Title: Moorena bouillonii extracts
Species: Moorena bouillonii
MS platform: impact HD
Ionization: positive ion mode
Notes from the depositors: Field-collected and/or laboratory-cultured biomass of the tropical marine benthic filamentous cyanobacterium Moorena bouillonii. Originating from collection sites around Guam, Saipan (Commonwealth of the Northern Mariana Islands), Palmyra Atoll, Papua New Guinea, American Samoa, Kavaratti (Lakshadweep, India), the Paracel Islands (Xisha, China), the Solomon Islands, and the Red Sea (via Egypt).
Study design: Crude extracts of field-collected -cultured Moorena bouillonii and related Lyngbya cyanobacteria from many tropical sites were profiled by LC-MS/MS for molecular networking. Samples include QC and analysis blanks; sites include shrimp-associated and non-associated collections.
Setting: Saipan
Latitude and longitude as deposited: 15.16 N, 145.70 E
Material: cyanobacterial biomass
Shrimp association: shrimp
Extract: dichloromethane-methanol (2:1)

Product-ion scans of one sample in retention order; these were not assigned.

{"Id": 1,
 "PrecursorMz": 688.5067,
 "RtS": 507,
 "mz": [120.0148,239.0784,295.1440,361.0168,369.1859,392.1888,393.1916,394.1885,395.1929,407.2385,433.2997,685.4373,685.5416,685.6501,686.4382,686.5419,686.6129,688.5044],
 "h": [26,21,21,26,21,246,32,76,21,27,26,517,72,20,366,51,39,999]}

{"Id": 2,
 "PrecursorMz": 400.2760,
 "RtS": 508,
 "mz": [237.0954,255.1013,267.1071,400.2763],
 "h": [22,21,28,999]}

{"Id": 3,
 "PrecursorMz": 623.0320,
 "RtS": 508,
 "mz": [207.1199,289.9355,331.9449,351.9514,393.9640,395.9613,413.9709,415.9670,455.9854,457.9812,475.9897,477.9864,478.9775,540.0043,541.0059,558.0138,559.0171,623.0305],
 "h": [107,84,92,100,254,61,121,167,180,63,171,397,49,999,89,315,54,967]}

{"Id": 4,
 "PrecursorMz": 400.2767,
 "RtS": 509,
 "mz": [183.0473,197.0612,398.2573,400.2756],
 "h": [23,25,26,999]}

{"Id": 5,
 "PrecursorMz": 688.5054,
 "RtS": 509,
 "mz": [120.0141,123.0144,209.0598,311.1391,356.2168,359.0132,360.0202,392.1887,393.1938,394.1873,395.1929,400.2768,407.2372,685.4357,685.5472,686.4384,686.5427,688.5057],
 "h": [22,35,21,25,18,25,42,291,54,63,18,21,35,592,53,312,43,999]}

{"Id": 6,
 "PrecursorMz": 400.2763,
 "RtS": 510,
 "mz": [123.0140,237.0916,400.2762],
 "h": [39,28,999]}

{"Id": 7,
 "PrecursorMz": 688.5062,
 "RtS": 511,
 "mz": [138.0317,177.0654,295.1363,308.1608,321.1570,329.1522,392.1903,393.1948,394.1885,395.1916,407.2329,685.4365,685.5401,685.6019,686.4391,686.5369,686.6260,688.5063],
 "h": [20,18,18,20,25,20,286,75,59,22,59,488,97,41,258,50,22,999]}

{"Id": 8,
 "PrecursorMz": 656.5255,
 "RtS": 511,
 "mz": [135.0934,181.0640,223.0775,295.1437,320.2562,375.2114,377.2226,378.2262,379.2235,399.2830,400.2881,653.5127,653.5807,654.4244,654.5372,654.5862,654.6584,656.5258],
 "h": [16,17,17,19,28,34,999,222,46,18,19,35,33,18,32,41,30,762]}

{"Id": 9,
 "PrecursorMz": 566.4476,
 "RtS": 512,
 "mz": [105.0419,119.0584,121.0741,145.0775,147.0925,153.1049,157.0774,159.0945,169.0796,171.0938,183.0956,187.1304,209.1128,223.1315,291.1812,292.1839,563.3004,564.6097],
 "h": [103,90,78,96,81,101,148,107,106,91,81,109,111,100,999,142,88,178]}

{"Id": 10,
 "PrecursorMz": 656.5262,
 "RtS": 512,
 "mz": [181.0641,194.0667,237.0947,279.1149,295.1043,353.1383,375.2014,377.2233,378.2278,379.2309,381.2240,399.2717,653.4644,653.5178,654.5338,654.5855,654.6564,656.5241],
 "h": [11,14,18,11,12,14,12,999,184,47,16,13,16,32,23,21,38,543]}

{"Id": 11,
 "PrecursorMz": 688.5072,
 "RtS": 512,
 "mz": [195.0822,295.1326,308.1669,321.1594,323.1649,369.1794,392.1891,393.1965,394.1883,429.3016,685.3534,685.4415,685.5417,685.6595,686.4398,686.5474,686.6107,688.5048],
 "h": [21,22,30,46,25,24,195,71,76,26,35,649,96,42,423,65,39,999]}

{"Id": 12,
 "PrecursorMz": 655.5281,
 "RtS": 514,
 "mz": [293.1657,295.1411,320.2562,335.1734,351.1689,353.1517,377.2228,378.2249,379.2278,388.2397,399.2850,400.2887,591.5120,652.4946,652.5776,653.3766,653.5562,655.5263],
 "h": [12,18,11,20,12,12,999,263,38,17,12,11,11,16,11,13,15,222]}

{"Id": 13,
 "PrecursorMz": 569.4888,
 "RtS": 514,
 "mz": [119.0587,121.0747,133.0768,137.0337,147.0927,157.0802,161.0754,171.0944,175.1261,183.0980,187.1290,195.0828,209.1156,291.1815,292.1854,293.1838,317.2338,569.4902],
 "h": [32,32,37,37,34,35,32,32,32,38,44,31,41,999,209,33,60,172]}

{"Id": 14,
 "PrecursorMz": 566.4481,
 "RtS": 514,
 "mz": [105.0405,119.0589,133.0769,135.0931,145.0762,147.0934,153.1067,157.0815,171.0955,175.1304,195.0972,209.1145,211.1322,223.1306,291.1813,292.1833,474.3828,564.6103],
 "h": [41,45,61,37,72,41,53,55,37,52,40,67,36,53,999,106,53,84]}

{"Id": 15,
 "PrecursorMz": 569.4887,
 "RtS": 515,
 "mz": [81.0377,105.0412,119.0589,121.0746,145.0766,157.0797,159.0956,169.0807,171.0956,187.1302,209.1191,291.1815,292.1858,293.1930,295.1374,317.2346,567.4918,569.4941],
 "h": [20,30,37,34,21,21,36,24,21,18,23,999,201,26,26,26,25,112]}

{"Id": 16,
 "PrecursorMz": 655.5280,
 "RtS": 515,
 "mz": [123.0150,181.0637,237.0930,291.1795,377.2227,378.2263,379.2285,388.2412,399.2762,591.4970,652.5149,653.3157,653.5066,655.5291],
 "h": [24,10,10,11,999,211,34,11,12,13,11,10,11,174]}

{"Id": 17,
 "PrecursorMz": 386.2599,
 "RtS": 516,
 "mz": [123.0138,183.0422,253.1271,255.1046,311.1348,384.2747,386.2571],
 "h": [136,62,58,92,55,47,999]}

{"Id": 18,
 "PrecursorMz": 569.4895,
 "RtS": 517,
 "mz": [119.0592,123.0164,145.0788,147.0918,153.1033,159.0935,161.1127,169.0814,185.1117,196.1034,291.1815,292.1855,293.1867,311.2249,317.2358,567.2740,567.4766,569.4919],
 "h": [37,21,26,22,17,23,19,25,19,20,999,174,17,21,19,18,26,122]}

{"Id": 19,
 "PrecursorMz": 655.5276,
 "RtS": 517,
 "mz": [177.0669,233.1019,237.0974,255.1060,291.1826,320.2477,329.1572,377.2221,378.2249,379.2267,400.2865,591.4939,651.4837,652.5327,652.5654,653.5366,653.5782,655.5300],
 "h": [15,12,13,16,14,20,12,999,202,53,15,22,14,14,16,14,24,191]}

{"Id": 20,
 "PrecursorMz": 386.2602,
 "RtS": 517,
 "mz": [183.0425,197.0590,237.0925,325.2018,386.2621],
 "h": [47,51,44,49,999]}

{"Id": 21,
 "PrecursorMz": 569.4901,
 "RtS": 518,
 "mz": [123.0142,133.0739,135.0948,159.0934,195.0932,197.0620,209.1176,237.0931,291.1815,292.1858,293.1934,295.1426,566.4809,566.6264,567.2012,567.2679,567.4911,569.4902],
 "h": [18,16,16,16,15,20,18,21,999,171,26,16,16,18,19,16,16,126]}

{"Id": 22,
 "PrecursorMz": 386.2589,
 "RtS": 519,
 "mz": [165.0323,179.0482,255.1039,386.2579],
 "h": [49,52,74,999]}

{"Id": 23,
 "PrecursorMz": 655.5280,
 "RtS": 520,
 "mz": [123.0163,195.0784,197.0616,237.0924,325.1514,367.1673,377.2228,378.2270,379.2294,381.2220,591.4933,652.3776,652.5593,652.6739,653.3548,653.5116,653.5790,655.5309],
 "h": [37,19,23,18,27,23,999,188,64,16,51,17,28,18,23,26,39,223]}

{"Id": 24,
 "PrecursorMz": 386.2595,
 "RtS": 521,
 "mz": [121.0734,123.0170,181.0646,183.0422,197.0683,255.1079,325.2068,384.2752,386.2592],
 "h": [45,123,56,62,70,116,44,59,999]}

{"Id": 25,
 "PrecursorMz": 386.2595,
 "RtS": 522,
 "mz": [123.0185,237.0952,255.1075,325.2036,386.2582],
 "h": [39,39,48,41,999]}

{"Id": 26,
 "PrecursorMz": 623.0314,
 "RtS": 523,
 "mz": [125.9653,289.9342,291.9238,331.9410,333.9403,341.2004,351.9518,393.9623,413.9710,415.9662,455.9821,457.9803,475.9881,477.9862,540.0044,541.0053,558.0131,623.0314],
 "h": [61,62,48,88,67,48,74,218,77,120,177,87,196,324,861,99,234,999]}

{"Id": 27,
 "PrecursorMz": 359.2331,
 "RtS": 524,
 "mz": [91.0228,303.1826,359.2336],
 "h": [51,59,999]}

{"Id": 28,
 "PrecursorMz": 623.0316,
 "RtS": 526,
 "mz": [287.9348,331.9439,341.1974,345.1950,351.9523,374.2582,393.9630,413.9716,415.9680,455.9831,457.9790,475.9908,477.9851,540.0040,541.0003,558.0164,620.5377,623.0319],
 "h": [55,110,71,47,88,59,192,119,85,172,72,226,355,903,148,340,45,999]}

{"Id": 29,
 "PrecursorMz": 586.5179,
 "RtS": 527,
 "mz": [137.0363,165.1074,181.0658,189.1088,191.0887,207.1206,208.1248,209.0641,255.1079,276.2192,277.2259,304.2162,305.2190,558.0178,568.5070,583.2775,584.5178,586.5189],
 "h": [123,167,80,52,75,999,131,53,66,299,124,157,53,48,50,50,59,277]}

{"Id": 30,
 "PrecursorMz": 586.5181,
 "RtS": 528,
 "mz": [137.0361,147.0942,151.0487,165.1058,166.1085,171.0975,191.0872,193.0639,207.1213,208.1240,276.2209,277.2257,304.2160,305.2154,583.2711,584.5508,584.6166,586.5191],
 "h": [47,33,37,145,29,30,59,38,999,113,375,71,119,54,40,28,35,227]}

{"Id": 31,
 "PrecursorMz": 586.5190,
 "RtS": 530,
 "mz": [109.0707,137.0350,147.0953,165.1065,166.1116,189.1067,191.0893,207.1211,208.1246,209.1268,276.2199,277.2257,304.2176,305.2234,568.5034,583.2906,584.6088,586.5170],
 "h": [40,93,56,273,42,57,59,999,197,47,569,118,204,44,38,44,67,399]}

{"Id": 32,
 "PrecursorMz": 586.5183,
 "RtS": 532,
 "mz": [137.0347,147.0958,165.1067,166.1101,177.0716,181.0649,189.1083,191.0875,207.1205,208.1239,276.2217,277.2239,304.2157,306.1916,306.2249,584.4633,584.6108,586.5186],
 "h": [60,37,270,35,39,62,73,60,999,156,443,72,140,33,40,34,34,297]}

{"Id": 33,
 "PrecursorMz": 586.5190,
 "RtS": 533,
 "mz": [123.0172,137.0365,163.0912,165.1064,166.1037,191.0879,207.1206,208.1233,209.0628,276.2195,277.2231,286.2049,304.2157,305.2169,352.3499,584.5560,584.6064,586.5164],
 "h": [64,84,39,268,34,77,999,122,38,405,103,37,226,39,51,37,42,234]}

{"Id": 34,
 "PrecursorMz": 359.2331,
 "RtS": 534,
 "mz": [359.2331],
 "h": [999]}

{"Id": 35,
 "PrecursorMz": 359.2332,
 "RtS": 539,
 "mz": [359.2325,359.3615],
 "h": [999,55]}

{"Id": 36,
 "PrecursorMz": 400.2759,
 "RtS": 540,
 "mz": [123.0135,179.0485,206.0953,209.0594,398.2174,400.2759],
 "h": [23,38,33,26,29,999]}

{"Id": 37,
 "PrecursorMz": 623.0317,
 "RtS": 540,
 "mz": [289.9318,290.9176,291.9255,331.9433,351.9521,388.3546,393.9643,413.9710,415.9679,455.9842,457.9767,475.9904,477.9861,478.9866,540.0033,541.0078,558.0151,623.0318],
 "h": [63,56,71,139,102,53,236,117,126,114,67,214,466,49,992,98,335,999]}

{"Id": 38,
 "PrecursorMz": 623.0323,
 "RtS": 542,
 "mz": [269.9244,289.9313,291.9263,331.9466,351.9513,353.9522,388.3506,393.9640,413.9699,415.9662,455.9845,457.9811,475.9897,477.9854,540.0049,541.0056,558.0176,623.0328],
 "h": [51,60,61,93,83,49,53,230,108,117,153,59,171,319,880,128,251,999]}

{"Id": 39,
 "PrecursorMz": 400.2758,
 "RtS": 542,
 "mz": [123.0163,137.0334,197.0598,209.0585,236.1161,398.3947,400.2779],
 "h": [43,29,44,23,23,24,999]}

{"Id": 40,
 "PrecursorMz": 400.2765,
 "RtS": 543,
 "mz": [309.2727,400.2762],
 "h": [21,999]}

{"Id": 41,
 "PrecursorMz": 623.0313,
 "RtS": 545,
 "mz": [269.9238,290.9156,331.9464,351.9504,373.9583,388.3516,393.9633,413.9712,415.9661,455.9824,457.9742,475.9935,477.9849,540.0041,541.0087,558.0136,621.5188,623.0320],
 "h": [53,48,95,62,46,87,218,116,141,140,51,192,348,901,107,296,60,999]}

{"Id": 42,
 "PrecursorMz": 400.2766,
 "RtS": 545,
 "mz": [237.0985,255.1133,271.1111,400.2775],
 "h": [22,22,22,999]}

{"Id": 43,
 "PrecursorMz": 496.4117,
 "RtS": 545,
 "mz": [123.0153,158.9418,179.0470,179.0818,181.0647,216.0883,229.0926,230.1014,231.1065,237.0954,298.1689,300.1855,301.1897,313.1903,314.2004,426.3300,493.2333,496.4133],
 "h": [31,23,25,29,26,25,28,476,54,31,106,551,118,33,26,28,28,999]}

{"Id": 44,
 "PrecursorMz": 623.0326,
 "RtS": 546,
 "mz": [289.9319,290.9152,291.9286,331.9466,351.9511,373.9562,388.3531,393.9647,413.9735,415.9661,455.9821,457.9815,475.9915,477.9851,540.0036,541.0054,558.0150,623.0317],
 "h": [85,52,51,119,95,57,82,188,96,144,161,45,192,340,894,78,340,999]}

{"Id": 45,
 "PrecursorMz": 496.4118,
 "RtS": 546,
 "mz": [123.0156,137.0331,179.0482,195.0798,209.0608,216.0832,229.0947,230.1028,231.1071,237.0911,298.1699,299.1724,300.1845,301.1868,313.1913,426.3282,494.5590,496.4124],
 "h": [39,24,20,22,31,36,22,370,42,45,111,33,436,94,45,40,25,999]}

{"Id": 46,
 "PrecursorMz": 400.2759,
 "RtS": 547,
 "mz": [181.0620,345.1197,398.2231,398.2682,400.2750],
 "h": [23,24,25,20,999]}

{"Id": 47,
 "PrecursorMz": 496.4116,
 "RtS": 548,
 "mz": [123.0172,195.0800,216.0829,229.0931,230.1015,231.1056,282.1755,298.1701,299.1732,300.1844,301.1887,302.1909,313.1890,314.1989,426.3314,493.4518,494.4678,496.4109],
 "h": [36,21,24,23,410,87,41,102,22,493,98,24,40,22,41,24,23,999]}

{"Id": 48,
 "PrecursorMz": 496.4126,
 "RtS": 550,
 "mz": [193.0637,209.0607,216.0841,225.0565,230.1012,231.1040,282.1704,298.1685,300.1843,301.1873,307.1459,313.1978,314.2001,381.7897,426.3293,493.2328,494.5661,496.4132],
 "h": [26,25,24,20,286,38,26,47,458,99,23,27,24,24,40,21,28,999]}

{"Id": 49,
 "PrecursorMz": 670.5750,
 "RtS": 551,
 "mz": [96.0510,165.0316,167.0460,191.0495,248.1848,283.2537,372.2452,373.2508,374.2602,375.2619,376.2623,380.2164,380.2538,443.3480,650.5518,651.5544,668.5613,670.5752],
 "h": [16,21,18,17,21,19,134,35,358,81,16,11,14,14,66,39,673,999]}

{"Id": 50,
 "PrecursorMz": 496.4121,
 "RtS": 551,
 "mz": [71.0518,123.0175,163.0504,177.0690,216.0848,230.1018,231.1031,235.1160,237.0932,282.1740,298.1682,300.1842,301.1862,313.1959,336.7960,426.3301,493.2296,496.4116],
 "h": [30,37,36,33,56,315,60,34,41,54,64,484,100,51,29,55,40,999]}

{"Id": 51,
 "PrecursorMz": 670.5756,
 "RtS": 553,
 "mz": [173.0403,191.0516,248.1866,283.2499,311.2802,312.2923,372.2436,373.2465,374.2588,375.2644,380.2136,380.2520,381.2142,594.4855,650.5541,651.5504,668.5614,670.5748],
 "h": [18,18,20,25,21,12,82,24,377,100,11,30,12,12,65,21,330,999]}

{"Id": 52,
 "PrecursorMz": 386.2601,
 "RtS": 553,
 "mz": [123.0150,183.0432,193.0715,237.0876,255.1081,386.2597],
 "h": [114,64,50,62,95,999]}

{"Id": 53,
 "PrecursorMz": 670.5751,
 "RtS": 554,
 "mz": [167.0470,173.0384,181.0621,191.0502,221.0953,248.1842,283.2503,311.2844,372.2410,374.2608,375.2631,380.2050,380.2477,390.2556,650.5522,651.5557,668.5619,670.5771],
 "h": [16,22,10,19,11,16,10,15,37,360,85,13,10,11,67,20,205,999]}

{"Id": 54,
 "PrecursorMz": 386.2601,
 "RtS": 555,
 "mz": [123.0173,384.2718,386.2596],
 "h": [50,71,999]}

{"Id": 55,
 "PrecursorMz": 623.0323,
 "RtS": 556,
 "mz": [289.9330,290.9172,329.9495,331.9446,333.9396,351.9523,393.9637,413.9717,415.9663,455.9829,457.9800,475.9907,477.9856,478.9777,540.0038,541.0054,558.0172,623.0314],
 "h": [68,45,46,115,50,83,205,156,178,162,56,220,353,52,967,105,251,999]}

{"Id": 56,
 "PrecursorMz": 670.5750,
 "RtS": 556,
 "mz": [96.0524,167.0467,173.0416,221.1007,248.1860,283.2498,311.2858,372.2412,374.2599,374.6893,375.2621,376.2660,380.2519,650.5526,651.5515,667.5959,668.5625,670.5751],
 "h": [8,22,10,10,12,15,26,21,246,8,63,15,12,50,33,10,129,999]}

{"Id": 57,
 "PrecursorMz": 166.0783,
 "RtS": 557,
 "mz": [83.0301,107.0325,109.0497,120.0541,123.0658,124.0612,125.0462,125.0647,148.0670,149.0556,166.0770],
 "h": [88,140,68,58,107,999,63,79,50,44,47]}

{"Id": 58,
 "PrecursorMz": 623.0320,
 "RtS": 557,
 "mz": [125.9657,287.9359,289.9326,291.9269,331.9426,351.9503,373.9571,393.9631,395.9610,413.9719,415.9674,455.9837,475.9915,477.9866,540.0039,541.0047,558.0156,623.0324],
 "h": [40,41,44,43,77,51,37,202,38,102,114,168,172,300,835,85,282,999]}

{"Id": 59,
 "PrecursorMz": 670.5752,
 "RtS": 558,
 "mz": [96.0523,123.0145,165.9068,167.0454,179.0450,197.0591,283.2452,311.2846,372.2435,374.2584,375.2617,376.2698,381.2157,650.5503,651.5569,667.5664,668.5616,670.5756],
 "h": [12,13,10,11,11,12,18,21,21,289,92,12,12,53,32,13,156,999]}

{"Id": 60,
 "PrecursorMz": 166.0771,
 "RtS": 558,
 "mz": [83.0289,107.0323,121.0620,123.0658,124.0614,125.0559,147.0682,148.0641,149.0459,166.0738],
 "h": [90,106,39,73,999,141,36,48,37,45]}

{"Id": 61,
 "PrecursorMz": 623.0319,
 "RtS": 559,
 "mz": [269.9225,289.9307,331.9450,351.9507,353.9485,393.9638,413.9710,415.9663,455.9839,457.9796,475.9901,477.9859,478.9867,540.0036,541.0074,558.0145,559.0185,623.0311],
 "h": [44,65,127,81,45,199,130,124,191,47,196,363,50,970,120,310,55,999]}

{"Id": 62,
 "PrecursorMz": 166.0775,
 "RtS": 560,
 "mz": [82.0359,83.0287,106.0360,107.0356,109.0509,121.0623,123.0631,124.0606,125.0606,126.0451,148.0630],
 "h": [32,251,49,83,36,56,68,999,189,35,43]}

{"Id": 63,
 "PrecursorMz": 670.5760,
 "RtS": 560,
 "mz": [96.0523,165.9067,283.2511,311.2805,312.2884,324.1796,374.2599,375.2636,380.2143,416.1849,416.3457,443.3459,650.5486,651.5590,667.6093,668.5600,668.6255,670.5756],
 "h": [15,14,29,21,17,12,342,68,17,13,14,12,52,23,12,137,22,999]}

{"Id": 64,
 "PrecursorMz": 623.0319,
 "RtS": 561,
 "mz": [125.9654,289.9309,290.9167,331.9443,351.9521,353.9472,373.9564,393.9641,413.9706,415.9670,455.9835,457.9805,475.9894,477.9855,540.0040,541.0073,558.0148,623.0317],
 "h": [52,70,45,122,92,43,45,201,139,135,228,69,246,387,999,115,311,987]}

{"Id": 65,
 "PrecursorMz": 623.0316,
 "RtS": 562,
 "mz": [269.9245,287.9353,289.9319,331.9457,351.9515,353.9476,393.9649,395.9634,413.9707,415.9671,455.9835,457.9788,475.9901,477.9867,540.0049,541.0082,558.0156,623.0326],
 "h": [46,43,73,103,78,45,199,49,133,122,179,58,207,323,922,111,286,999]}

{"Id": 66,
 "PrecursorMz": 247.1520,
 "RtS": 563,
 "mz": [83.0294,107.0329,124.0611,125.0633,148.0644,149.0634,165.0926,189.0967],
 "h": [28,71,999,83,227,28,108,56]}

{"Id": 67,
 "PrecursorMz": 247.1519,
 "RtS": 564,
 "mz": [106.0350,107.0326,124.0607,125.0636,136.0613,148.0647,149.0678,165.0924,189.0889,190.0854],
 "h": [25,127,999,34,31,310,30,81,32,24]}

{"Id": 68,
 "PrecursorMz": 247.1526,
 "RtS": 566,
 "mz": [83.0283,107.0325,123.0535,124.0609,125.0641,145.0518,148.0638,149.0651,163.0739,165.0930,187.0775,189.0941,203.0775],
 "h": [19,66,20,999,47,16,268,32,36,101,19,22,19]}

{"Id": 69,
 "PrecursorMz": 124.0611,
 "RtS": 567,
 "mz": [62.8949,65.9987,83.0284,107.0315,124.0605],
 "h": [45,47,285,88,999]}

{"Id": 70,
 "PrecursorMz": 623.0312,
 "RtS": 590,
 "mz": [289.9319,331.9447,333.9419,351.9520,353.9488,373.9579,393.9642,413.9711,415.9671,455.9836,457.9789,475.9899,477.9861,478.9848,540.0048,541.0078,558.0160,623.0322],
 "h": [66,109,42,79,47,41,190,133,130,183,67,206,353,41,877,112,296,999]}

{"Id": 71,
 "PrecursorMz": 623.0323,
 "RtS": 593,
 "mz": [269.9239,289.9323,290.9156,331.9452,351.9514,353.9477,393.9645,395.9611,413.9713,415.9670,455.9838,457.9782,475.9901,477.9857,540.0049,541.0070,558.0151,623.0316],
 "h": [42,68,42,118,79,48,201,41,132,139,173,58,186,347,887,110,307,999]}

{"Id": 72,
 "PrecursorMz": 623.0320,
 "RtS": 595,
 "mz": [289.9308,331.9450,351.9520,353.9469,373.9571,393.9642,395.9610,413.9707,415.9665,455.9832,457.9792,475.9902,477.9860,478.9861,540.0046,541.0068,558.0154,623.0319],
 "h": [58,111,75,46,45,204,44,132,132,184,62,208,351,44,910,110,301,999]}

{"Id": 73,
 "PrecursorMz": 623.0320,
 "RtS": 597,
 "mz": [289.9318,290.9168,291.9271,329.9481,331.9445,351.9518,393.9640,413.9709,415.9671,455.9839,457.9787,475.9900,477.9857,478.9840,540.0041,541.0064,558.0153,623.0320],
 "h": [58,37,43,38,103,70,198,123,128,177,52,198,357,44,915,95,286,999]}

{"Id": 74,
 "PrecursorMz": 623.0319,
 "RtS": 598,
 "mz": [287.9356,289.9314,290.9154,291.9271,331.9445,351.9513,353.9474,393.9642,413.9714,415.9671,455.9829,457.9809,475.9897,477.9855,540.0045,541.0084,558.0154,623.0313],
 "h": [38,68,37,38,93,75,39,199,115,119,176,58,181,333,829,93,272,999]}

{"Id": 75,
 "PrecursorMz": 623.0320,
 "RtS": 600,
 "mz": [269.9249,287.9367,289.9319,290.9159,331.9446,351.9522,353.9474,393.9645,413.9710,415.9674,455.9834,457.9792,475.9902,477.9854,540.0042,541.0063,558.0159,623.0320],
 "h": [38,35,63,43,97,88,41,184,117,122,181,62,186,340,849,105,280,999]}
